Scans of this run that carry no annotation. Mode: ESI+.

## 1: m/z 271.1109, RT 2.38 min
ProductMz;intensity
271.112;999
255.098;104
249.055;20
234.960;30
233.084;20
233.065;18
231.069;41
228.120;23
227.083;17
225.068;21
224.077;30
217.044;25
207.055;56
205.082;20
201.933;23
195.057;19
188.070;25
187.063;43
182.069;38
180.067;25
168.056;46
160.060;34
157.052;21
150.041;19
145.021;35
132.049;18
123.117;26
100.995;40

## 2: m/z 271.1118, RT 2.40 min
ProductMz;intensity
271.112;999
255.095;93
251.086;43
245.076;25
240.096;22
236.091;22
233.068;23
225.066;25
219.085;25
218.085;26
207.054;39
196.072;25
189.078;26
189.047;43
188.068;32
181.036;38
180.057;44
174.052;39
163.027;27
160.061;33
158.039;23
144.041;30
139.050;33
138.040;24
125.061;24
116.029;22
113.037;26
111.116;20

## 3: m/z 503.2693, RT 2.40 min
ProductMz;intensity
500.268;73
472.253;122
471.250;295
365.175;91
347.171;868
305.161;125
304.146;230
303.143;999
271.113;84
260.121;259
259.118;506
241.103;146
239.147;76
229.111;56
216.097;57
215.094;232
197.080;252
195.124;238
177.113;88
175.099;61
171.072;111
153.055;470
141.054;179
133.087;221
127.039;88
125.063;55
109.028;108
89.060;63

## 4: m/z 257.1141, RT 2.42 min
ProductMz;intensity
257.114;999
255.141;19
249.067;23
235.101;21
233.065;24
226.093;67
225.067;14
219.054;32
213.087;18
208.058;19
207.059;14
205.090;20
204.083;193
190.083;30
189.076;108
182.068;198
176.070;18
175.027;23
167.069;27
160.055;57
153.049;16
151.038;15
145.048;17
145.019;20
109.036;17
100.102;14
89.074;14
83.008;18

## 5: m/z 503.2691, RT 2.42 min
ProductMz;intensity
472.252;69
471.249;140
391.195;105
348.211;46
347.170;497
321.161;82
304.140;121
303.144;999
294.145;49
273.141;52
261.139;100
259.116;632
241.107;99
216.095;50
215.092;262
197.084;102
195.121;141
185.090;52
175.094;88
162.089;51
153.055;465
151.094;46
141.053;47
133.085;148
127.034;48
126.064;46
109.025;51
89.061;70

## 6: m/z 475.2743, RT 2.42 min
ProductMz;intensity
475.274;999
458.823;38
427.215;53
401.107;45
351.207;50
325.181;33
321.167;36
313.182;71
307.183;81
282.166;41
269.175;41
251.148;148
225.132;46
207.139;30
195.118;37
189.109;123
177.108;36
163.094;93
151.097;51
145.087;167
139.076;29
133.088;89
124.991;40
121.090;30
119.071;36
101.059;84
95.052;34
89.064;31

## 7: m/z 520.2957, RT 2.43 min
ProductMz;intensity
508.015;166
507.494;683
499.224;192
498.494;201
472.932;176
472.244;291
471.291;173
471.244;999
465.976;171
438.225;247
435.146;150
431.236;178
392.194;155
391.199;174
361.083;152
347.174;679
321.154;160
303.143;660
285.133;322
271.110;240
259.115;300
241.110;192
239.153;219
195.132;255
151.097;426
133.086;569
109.031;162
87.043;278

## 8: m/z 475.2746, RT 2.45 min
ProductMz;intensity
475.276;999
457.281;75
439.186;57
439.014;61
428.851;58
414.046;82
396.669;58
371.847;64
351.202;60
326.956;61
325.088;81
317.169;70
312.105;61
303.113;81
297.330;86
282.880;69
273.101;56
245.134;98
207.128;64
205.108;68
189.106;79
185.081;67
178.119;62
177.164;66
177.112;89
175.130;102
145.085;233
133.084;227

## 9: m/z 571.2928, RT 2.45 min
ProductMz;intensity
571.293;610
569.279;999
560.624;15
525.695;20
511.033;14
492.300;12
427.838;13
397.077;12
392.837;11
348.197;15
343.101;11
271.105;14
182.051;10
162.081;13

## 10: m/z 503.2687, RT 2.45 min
ProductMz;intensity
472.245;165
471.246;207
435.216;182
404.849;119
391.193;129
383.797;100
349.171;100
347.181;172
321.153;263
305.168;170
304.145;123
303.144;295
285.141;194
279.131;100
262.136;104
261.133;205
260.122;224
259.119;999
239.167;105
215.089;355
197.083;144
195.124;243
185.078;121
171.064;407
153.055;503
143.069;136
133.086;145
109.029;166

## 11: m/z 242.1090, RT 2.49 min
ProductMz;intensity
242.109;999
233.068;14
225.145;13
221.110;13
220.094;123
219.056;27
212.919;12
198.085;99
193.056;24
193.036;16
187.037;20
176.068;47
174.079;24
167.070;30
161.068;48
153.051;21
152.060;20
151.095;11
146.060;22
145.016;7
143.067;14
131.051;14
119.001;16
95.055;16

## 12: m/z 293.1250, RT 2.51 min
ProductMz;intensity
293.126;999
277.111;102
260.922;16
255.098;18
251.085;33
247.052;25
234.906;15
233.069;20
231.053;18
224.084;15
212.075;19
210.088;16
207.054;41
203.074;28
193.064;14
189.046;43
187.026;19
180.052;26
168.048;19
163.030;74
156.045;15
155.073;16
145.019;20
141.053;15
131.036;15
126.043;18
125.037;18
87.044;29

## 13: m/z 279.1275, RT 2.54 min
ProductMz;intensity
279.128;999
263.075;39
257.117;105
248.110;28
245.067;33
243.052;26
235.967;33
233.066;32
226.093;82
213.083;46
211.089;73
207.050;61
204.083;421
194.908;65
189.075;42
182.069;65
175.029;43
167.061;66
166.080;30
154.056;37
152.114;33
148.036;39
147.047;37
145.052;28
138.045;36
132.044;44
107.048;41
86.097;34

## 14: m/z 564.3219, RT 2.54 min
ProductMz;intensity
564.326;289
547.306;98
516.281;190
515.270;921
479.246;90
435.231;79
392.199;70
391.195;210
365.190;73
347.172;999
304.139;106
303.140;381
293.127;105
285.132;69
283.183;72
277.130;72
260.124;168
259.119;289
241.106;352
239.148;294
215.093;228
197.078;191
195.126;169
185.079;78
153.052;182
133.088;127
127.043;68
97.028;72

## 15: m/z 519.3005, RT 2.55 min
ProductMz;intensity
519.300;999
517.299;58
512.002;62
498.487;124
427.903;57
401.894;44
401.251;85
391.193;39
389.750;51
366.077;37
361.184;47
347.175;53
338.123;37
329.984;38
275.114;38
269.162;61
264.130;54
263.151;70
247.892;39
239.154;43
215.988;49
189.112;76
177.119;118
171.103;55
145.090;51
133.093;105
101.059;41
89.062;61

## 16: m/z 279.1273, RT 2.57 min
ProductMz;intensity
279.127;999
269.896;90
263.189;126
259.966;58
256.064;64
251.107;51
250.084;381
243.855;33
239.039;76
237.026;79
233.137;101
232.156;75
226.997;63
226.096;203
204.080;266
198.116;159
194.911;98
189.077;135
185.075;48
184.054;106
182.081;128
168.004;27
167.063;38
142.104;47
133.085;74
115.037;129
98.978;86
95.084;121

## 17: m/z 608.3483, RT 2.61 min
ProductMz;intensity
608.351;571
592.334;60
591.321;107
561.300;71
560.299;342
559.295;999
436.222;155
435.223;530
392.197;242
391.199;772
348.176;149
347.171;632
315.139;91
303.143;449
285.132;117
260.117;60
259.119;282
241.107;204
239.149;90
215.093;113
197.083;250
195.123;162
179.069;60
177.112;65
171.063;69
153.053;185
133.085;166
109.027;236

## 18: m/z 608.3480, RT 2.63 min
ProductMz;intensity
608.345;486
592.323;91
591.317;139
560.303;145
559.297;999
436.220;149
435.224;567
392.199;235
391.197;993
348.177;131
347.171;558
315.138;91
304.146;86
303.141;330
285.134;269
260.120;75
259.121;320
241.106;398
239.152;188
215.092;200
197.077;143
195.120;62
175.095;75
171.071;68
153.055;142
133.090;184
109.029;158
97.027;71

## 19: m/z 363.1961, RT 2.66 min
ProductMz;intensity
361.667;382
361.191;415
360.687;449
353.177;410
353.087;410
347.317;359
340.155;999
329.167;331
326.955;410
315.140;522
308.113;309
302.198;528
297.090;309
272.891;595
270.253;348
265.172;629
264.143;443
264.087;668
248.122;382
243.118;545
227.197;483
219.053;376
216.088;494
209.039;662
201.006;298
190.099;472
145.017;359
101.060;910

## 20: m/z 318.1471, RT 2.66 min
ProductMz;intensity
318.144;999
316.137;665
306.929;157
300.131;177
292.094;134
286.065;213
275.010;183
273.125;134
272.080;170
271.100;198
264.062;164
239.167;162
239.102;189
219.084;189
217.103;248
216.976;146
207.054;497
197.127;161
195.061;219
193.065;172
175.098;181
166.060;153
163.022;155
153.053;364
151.097;282
133.083;168
107.071;161
89.062;252

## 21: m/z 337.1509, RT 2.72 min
ProductMz;intensity
337.151;999
321.133;38
315.137;58
314.098;14
293.127;34
277.097;30
251.081;45
241.113;17
233.070;53
231.056;21
225.063;16
219.083;18
215.092;17
212.076;20
210.082;20
207.052;32
190.062;23
189.045;53
188.074;22
182.068;28
181.050;48
174.069;15
173.069;16
163.040;17
160.057;50
139.054;14
138.043;14
89.071;14

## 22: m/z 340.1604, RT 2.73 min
ProductMz;intensity
340.163;999
338.656;58
338.205;61
338.155;319
330.108;51
329.107;339
325.186;84
322.100;70
321.097;56
320.101;265
281.004;56
259.119;85
256.109;69
249.111;153
233.111;65
233.067;56
224.071;63
219.087;117
207.053;69
205.081;56
195.018;53
182.047;82
181.047;86
167.071;150
163.036;61
161.058;54
133.089;51
98.974;60

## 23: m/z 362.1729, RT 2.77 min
ProductMz;intensity
362.173;999
360.670;48
360.164;205
359.666;66
349.186;27
348.175;20
335.674;17
325.121;29
323.141;20
306.168;19
293.064;18
263.108;35
262.133;19
261.128;52
259.121;24
251.018;19
210.087;20
201.073;17
181.056;20
173.077;30
161.069;18
133.088;31
120.081;20
119.075;23
107.069;21
102.091;17
90.063;17
89.062;19

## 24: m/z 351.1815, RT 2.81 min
ProductMz;intensity
351.182;185
349.157;185
344.131;185
334.862;204
329.193;195
329.179;213
327.104;304
305.155;495
303.143;211
290.891;206
262.128;267
261.130;999
259.115;278
239.157;198
229.100;185
217.102;680
209.141;200
202.107;248
191.075;204
173.080;537
153.078;271
153.053;569
133.086;510
109.028;454
101.061;271
89.064;254
87.044;228
85.028;278

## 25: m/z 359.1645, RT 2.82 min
ProductMz;intensity
359.165;999
347.164;23
343.147;37
338.157;18
337.651;26
337.150;26
335.165;22
317.092;18
306.130;18
305.153;29
303.145;32
277.105;23
261.131;70
251.079;58
233.072;40
229.105;22
217.106;52
215.081;19
207.053;41
195.119;18
189.045;60
183.077;33
175.060;27
173.080;55
160.065;19
153.054;51
133.085;38
129.054;51

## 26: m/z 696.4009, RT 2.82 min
ProductMz;intensity
696.404;999
649.352;76
648.353;282
647.346;539
480.268;90
479.253;165
436.221;75
435.222;324
391.196;429
373.191;66
359.161;90
347.168;437
337.154;70
329.159;64
304.147;69
303.144;497
285.132;198
283.171;94
259.114;194
242.107;82
241.104;149
215.095;83
197.083;120
195.123;63
153.056;122
133.085;171
109.028;143
89.060;64

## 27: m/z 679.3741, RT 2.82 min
ProductMz;intensity
648.347;236
647.347;542
480.248;101
479.249;222
436.224;122
435.220;563
392.199;127
391.198;878
349.185;73
348.174;291
347.171;999
329.157;169
304.148;178
303.145;821
285.134;247
283.171;85
259.118;504
242.108;81
241.105;324
239.148;322
229.101;92
215.088;106
197.080;224
195.120;112
171.066;107
153.054;295
133.085;246
109.025;72

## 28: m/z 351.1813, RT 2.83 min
ProductMz;intensity
351.176;387
349.208;241
349.180;317
347.197;339
347.167;537
335.160;406
325.128;332
305.160;537
285.199;217
277.135;204
262.119;250
261.129;248
245.113;230
239.095;195
229.106;432
217.107;539
203.081;241
197.081;206
195.121;378
173.075;999
153.056;254
149.084;204
143.071;206
133.085;248
129.051;591
127.037;211
124.100;271
101.058;230

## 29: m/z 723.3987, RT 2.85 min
ProductMz;intensity
692.379;164
691.377;298
568.299;92
567.299;87
524.270;112
523.274;397
480.250;126
479.250;440
436.228;149
435.224;999
392.200;177
391.197;606
348.176;76
347.171;516
329.161;164
304.146;82
303.143;351
285.132;224
259.119;108
241.107;324
239.149;107
229.108;64
215.090;78
197.082;166
177.110;103
153.052;153
133.085;114
109.027;47

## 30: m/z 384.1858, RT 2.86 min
ProductMz;intensity
384.185;999
382.682;55
382.181;150
381.683;100
373.182;14
347.171;18
347.020;14
327.154;16
315.107;14
305.162;46
284.117;13
263.106;24
261.133;26
241.103;15
233.070;13
219.082;22
218.106;16
217.101;29
211.023;14
187.088;13
174.082;18
173.075;57
162.052;13
155.050;13
153.053;18
133.088;18
129.059;13
87.045;14

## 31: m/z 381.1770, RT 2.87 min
ProductMz;intensity
381.179;999
365.662;17
365.163;59
359.662;17
359.162;34
357.184;27
305.155;37
278.121;17
277.095;24
273.138;16
261.129;59
241.105;27
234.092;15
233.070;50
217.104;37
215.075;16
207.051;54
197.078;29
195.123;21
189.042;68
182.067;27
173.080;70
161.062;70
151.103;15
133.083;35
131.071;18
107.070;16
89.062;23

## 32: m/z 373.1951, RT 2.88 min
ProductMz;intensity
373.192;142
371.190;142
349.179;315
347.174;263
318.137;185
306.159;208
305.154;644
285.134;231
274.139;119
262.135;119
261.131;999
257.137;131
242.155;122
241.109;203
217.102;838
207.086;132
195.129;187
173.078;550
153.052;136
151.096;209
136.052;139
133.085;446
131.074;128
129.051;136
109.028;131
99.050;136
89.060;179
81.034;175

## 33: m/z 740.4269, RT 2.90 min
ProductMz;intensity
740.429;999
692.375;130
691.378;440
524.278;85
523.275;142
480.258;66
479.248;206
436.225;315
435.224;569
392.203;73
391.196;519
381.177;157
348.175;153
347.171;327
330.166;68
304.148;69
303.143;317
286.135;88
285.133;95
259.114;141
241.107;129
197.085;127
177.112;132
154.056;62
153.056;280
133.086;238
131.071;82
109.028;76

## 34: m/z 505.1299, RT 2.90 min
ProductMz;intensity
505.132;999
503.228;101
498.989;55
461.190;37
454.255;71
453.254;347
443.168;76
438.841;37
435.126;44
422.653;39
411.204;42
408.176;45
401.135;39
400.856;57
383.087;41
371.924;46
363.130;41
359.161;44
334.863;43
298.841;54
291.039;52
278.153;39
255.018;39
191.072;74
165.062;37
147.048;314
145.084;42
115.075;45

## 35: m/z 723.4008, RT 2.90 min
ProductMz;intensity
692.393;83
691.368;282
523.276;94
480.250;77
479.248;484
437.235;73
436.226;127
435.222;828
393.209;65
392.195;182
391.196;999
373.185;66
348.168;121
347.170;792
329.160;202
327.204;87
303.145;517
285.134;206
283.173;66
260.117;58
259.120;171
242.111;78
241.110;289
239.153;88
231.085;62
197.078;99
195.122;93
153.054;177

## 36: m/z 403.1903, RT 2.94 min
ProductMz;intensity
403.192;999
391.195;40
387.180;67
381.181;54
365.138;29
349.185;94
347.167;45
321.120;44
317.157;48
305.159;100
304.143;41
303.144;63
295.149;35
277.105;36
261.130;81
251.078;82
241.111;37
233.069;54
217.104;180
207.052;67
195.124;28
188.068;47
177.107;41
173.077;89
153.054;73
133.085;61
129.051;31
109.065;28

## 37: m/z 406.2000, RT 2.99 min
ProductMz;intensity
406.198;999
404.180;40
403.691;88
391.194;122
371.222;39
327.201;122
317.162;38
306.159;48
305.153;44
303.144;44
285.130;69
283.178;50
263.133;48
261.131;64
259.120;39
241.106;109
239.149;141
217.105;82
198.087;55
195.121;91
177.113;107
173.079;50
153.056;96
151.103;55
133.087;78
131.069;47
109.026;41
89.060;84

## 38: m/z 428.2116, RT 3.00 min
ProductMz;intensity
428.213;999
426.205;83
425.707;76
425.205;20
393.209;32
391.193;50
349.185;52
348.180;17
347.170;24
327.199;31
305.160;41
303.144;35
285.136;21
283.174;17
261.132;65
241.106;28
239.148;47
219.080;17
217.102;103
197.082;24
195.129;20
177.109;18
173.079;30
153.057;19
151.103;25
133.085;68
109.028;19
89.061;19

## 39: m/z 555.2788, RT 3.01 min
ProductMz;intensity
555.281;999
553.761;150
553.302;151
553.250;272
552.270;102
522.196;126
485.180;109
479.206;114
467.695;109
428.882;122
425.208;116
391.191;156
343.103;293
325.116;119
323.086;95
319.100;100
285.140;182
274.052;114
263.087;166
251.082;95
249.763;130
249.112;126
233.077;97
221.139;119
195.124;99
181.050;926
178.116;169
153.053;105

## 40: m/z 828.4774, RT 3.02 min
ProductMz;intensity
828.485;999
825.966;99
811.449;62
780.420;98
779.429;128
550.273;74
524.291;103
523.278;81
495.487;75
479.241;158
436.221;62
435.222;182
391.198;200
374.189;59
347.169;97
286.134;88
285.133;120
281.083;58
259.116;79
241.107;71
219.123;64
215.091;103
200.098;59
198.085;73
153.052;67
133.085;112
131.072;57
109.030;133

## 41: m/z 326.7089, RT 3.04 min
ProductMz;intensity
324.909;182
318.703;368
315.102;184
299.911;176
297.096;462
292.929;239
289.105;157
286.276;217
265.138;161
240.154;151
234.972;168
232.908;266
222.075;176
221.135;196
199.133;157
199.071;168
198.046;184
197.107;192
190.994;184
188.109;317
177.116;276
169.138;151
166.094;178
135.094;188
133.087;999
114.053;170
107.071;172
89.060;149

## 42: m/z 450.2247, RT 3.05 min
ProductMz;intensity
450.225;999
448.702;42
448.217;76
447.717;149
437.239;23
434.203;23
432.211;23
431.196;35
415.193;29
393.212;44
385.742;24
349.181;89
327.204;34
305.153;123
285.139;45
277.093;37
261.135;73
221.131;31
218.105;46
217.103;149
195.122;49
191.048;24
153.057;45
151.102;22
133.087;74
130.049;26
107.048;22
91.062;26

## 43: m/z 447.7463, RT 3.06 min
ProductMz;intensity
435.228;742
431.203;619
423.218;417
417.209;338
393.210;943
391.193;418
365.144;373
349.183;999
347.159;324
321.129;342
305.158;997
277.100;438
261.131;760
241.110;570
239.149;335
233.070;404
217.101;581
197.086;286
195.123;561
182.071;519
177.113;659
173.077;346
154.060;284
153.055;500
133.086;688
109.029;405
99.045;326
89.061;451

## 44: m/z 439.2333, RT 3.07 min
ProductMz;intensity
436.228;167
435.223;296
425.718;196
413.171;166
393.214;288
391.196;584
371.169;167
357.123;169
350.190;222
349.182;380
321.923;173
305.160;999
283.168;224
267.174;175
263.143;188
261.132;670
259.116;210
239.149;300
217.103;735
203.001;181
197.079;262
195.124;249
177.112;185
173.082;206
153.053;342
133.084;193
125.061;176
109.028;585

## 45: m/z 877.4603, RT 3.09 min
ProductMz;intensity
877.464;999
875.450;17
874.505;28
873.483;14
839.088;12
772.831;13
733.313;31
671.343;23
670.776;19
649.202;20
584.199;13
575.144;17
568.295;20
541.315;13
530.452;20
487.281;24
458.969;14
458.116;15
447.030;17
446.178;19
436.222;16
422.239;17
409.094;18
398.792;17
382.921;17
285.136;20
188.099;12
154.059;19

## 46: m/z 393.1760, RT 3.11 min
ProductMz;intensity
393.180;80
376.178;80
375.868;81
371.679;98
371.179;237
370.676;999
370.173;889
359.183;244
348.661;126
348.187;75
348.156;69
347.129;80
319.090;73
306.154;80
303.112;124
297.097;70
280.059;69
279.109;70
277.098;216
259.089;91
251.083;196
237.058;85
233.069;361
225.064;72
207.049;100
168.073;97
167.069;109
146.025;68

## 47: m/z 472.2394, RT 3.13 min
ProductMz;intensity
472.239;999
470.237;97
469.735;278
469.229;173
435.224;45
393.203;67
392.203;53
391.189;45
349.185;64
347.174;81
317.171;52
305.155;101
285.135;40
283.176;61
262.135;66
261.132;107
241.107;95
239.151;74
233.070;67
196.121;38
195.123;145
177.111;57
175.098;43
173.077;143
151.100;85
133.089;92
109.026;56
89.063;44

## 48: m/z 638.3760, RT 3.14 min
ProductMz;intensity
638.375;734
615.336;154
597.561;149
587.338;234
585.330;194
579.838;153
527.027;213
479.242;147
479.163;207
469.477;240
464.726;164
448.231;178
396.969;227
391.196;185
366.898;209
355.832;149
322.120;156
312.900;153
305.164;171
285.127;176
259.122;169
251.108;156
239.150;294
236.139;154
191.070;409
147.047;999
145.070;164
133.085;171

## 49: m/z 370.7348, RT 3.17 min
ProductMz;intensity
369.209;58
362.721;68
362.218;87
349.167;57
327.204;66
318.184;53
309.189;54
283.184;106
283.131;101
254.145;62
222.142;59
221.137;394
199.124;68
188.107;52
178.116;109
177.175;111
177.110;760
163.073;84
161.056;72
144.078;118
133.177;78
133.087;999
131.070;64
124.081;58
123.114;77
117.088;100
102.068;66
89.059;585

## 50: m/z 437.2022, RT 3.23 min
ProductMz;intensity
435.269;61
429.845;55
416.201;54
415.698;49
415.202;70
414.703;519
414.202;999
406.217;84
404.717;66
404.213;67
403.716;68
403.209;399
370.172;77
348.169;51
321.128;55
303.108;72
277.094;176
266.118;63
251.080;196
242.049;49
233.073;209
230.071;47
218.100;117
208.058;55
207.054;205
189.045;153
163.026;45
133.081;49

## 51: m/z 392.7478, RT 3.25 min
ProductMz;intensity
388.247;134
384.734;313
380.225;154
374.904;190
372.900;85
371.263;76
362.395;235
358.916;130
353.201;112
307.182;259
298.104;137
297.130;271
292.167;315
288.074;227
284.145;193
273.031;147
222.020;269
221.140;125
209.198;88
178.113;225
177.116;452
175.108;115
166.092;259
149.019;51
135.053;264
133.085;305
89.060;999

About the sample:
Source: Homo sapiens
Mass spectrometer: maXis
This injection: material: facial skin swab; method: C18 reverse phase, ESI positive, maXis; clinical group: healthy; extract: ethanol-water 1:1
Dataset: Shiseido skin samples
